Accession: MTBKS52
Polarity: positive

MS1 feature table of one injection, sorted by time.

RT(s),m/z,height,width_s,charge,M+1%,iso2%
250,660.077,1.2e1,4,-,-,-
250,533.164,1.3e1,3,-,-,-
251,956.107,1.9e1,5,-,-,-
251,531.583,1.7e1,3,-,-,-
251,593.611,1.4e1,4,-,-,-
251,570.314,1.3e1,4,-,-,-
251,1716.424,1.2e1,3,-,-,-
251,593.117,4.7e1,3,-,-,-
251,610.260,2.7e1,3,-,-,-
251,303.139,2.7e1,4,-,-,-
251,310.037,2.7e1,3,-,-,-
251,900.643,2.3e1,3,-,-,-
251,957.137,1.4e1,5,-,-,-
251,115.961,1.1e1,3,-,-,-
251,446.112,1.1e1,4,-,-,-
252,330.553,3.7e1,5,2,38,-
252,708.070,2.0e1,3,-,-,-
252,159.102,1.7e1,5,-,-,-
253,181.050,5.2e1,4,-,-,-
253,141.961,4.6e1,80,-,-,-
253,375.125,2.4e1,3,-,-,-
254,481.257,2.5e1,4,-,-,-
254,114.972,1.2e1,4,-,-,-
255,186.959,3.8e1,4,-,-,-
255,111.987,1.4e1,5,-,-,-
255,757.221,4.5e1,5,1,34,-
255,112.016,1.5e1,4,-,-,-
256,331.168,1.2e1,6,-,-,-
256,237.190,4.8e1,4,-,-,-
256,112.961,1.3e1,3,-,-,-
256,171.996,1.1e1,4,-,-,-
258,1836.394,4.2e1,3,1,96,78
258,633.123,4.2e1,4,-,-,-
258,945.661,2.5e1,3,-,-,-
258,646.085,1.6e1,3,-,-,-
258,690.101,1.2e1,4,-,-,-
258,450.110,1.2e1,5,-,-,-
258,145.928,1.1e1,3,-,-,-
259,552.315,3.9e1,3,-,-,-
259,529.044,3.9e1,4,-,-,-
259,1246.228,3.1e1,3,1,61,-
259,325.048,1.9e1,4,-,-,-
259,435.219,1.8e1,5,-,-,-
259,563.210,1.8e1,4,-,-,-
259,648.577,2.0e1,4,-,-,-
259,154.994,1.1e1,4,-,-,-
260,577.159,4.5e1,3,-,-,-
261,787.227,1.6e1,4,-,-,-
262,579.169,2.4e1,3,-,-,-
262,112.018,1.5e1,6,-,-,-
262,130.970,4.9e1,5,-,-,-
262,815.220,3.0e1,4,-,-,-
263,111.983,1.8e1,3,-,-,-
263,114.974,1.2e1,4,-,-,-
263,171.996,1.1e1,5,-,-,-
263,169.978,1.5e1,6,-,-,-
263,609.294,1.3e1,5,-,-,-
264,525.292,2.0e1,4,-,-,-
264,202.096,1.8e1,4,-,-,-
264,427.034,1.5e1,3,-,-,-
264,197.083,3.0e1,3,-,-,-
264,105.034,2.7e1,3,-,-,-
265,179.070,5.1e1,3,-,-,-
265,449.110,2.1e1,2,-,-,-
265,407.054,1.6e1,4,-,-,-
265,143.109,1.1e1,3,-,-,-
265,755.182,4.0e1,4,-,-,-
265,756.185,3.6e1,4,-,-,-
265,337.063,3.0e1,4,-,-,-
265,792.222,2.9e1,4,-,-,-
265,799.168,1.2e1,3,-,-,-
266,651.620,2.8e1,4,-,-,-
266,682.136,2.2e1,4,-,-,-
266,803.212,2.2e1,3,-,-,-
266,840.120,5.2e1,4,-,-,-
266,1464.292,4.4e1,3,-,-,-
266,1573.414,3.0e1,2,-,-,-
267,219.104,4.2e1,3,-,-,-
267,664.092,3.3e1,3,-,-,-
267,559.047,3.3e1,3,-,-,-
267,785.179,2.7e1,4,-,-,-
267,340.053,2.3e1,4,-,-,-
267,235.183,1.9e1,5,-,-,-
268,186.959,3.5e1,17,-,-,-
269,249.117,2.9e1,5,-,-,-
269,433.130,1.1e1,4,-,-,-
270,736.748,2.3e1,3,3,113,-
270,112.961,1.9e1,7,-,-,-
270,339.065,1.3e1,4,-,-,-
270,496.227,3.1e1,3,-,-,-
271,593.158,3.6e1,3,-,-,-
271,360.213,1.5e1,2,-,-,-
271,771.219,5.1e1,4,-,-,-
271,536.229,1.8e1,5,-,-,-
272,611.168,4.2e1,10,-,-,-
272,577.154,3.6e1,10,-,-,-
272,115.962,1.6e1,6,-,-,-
272,112.015,1.5e1,4,-,-,-
272,514.898,1.5e1,3,-,-,-
273,682.146,4.2e1,4,-,-,-
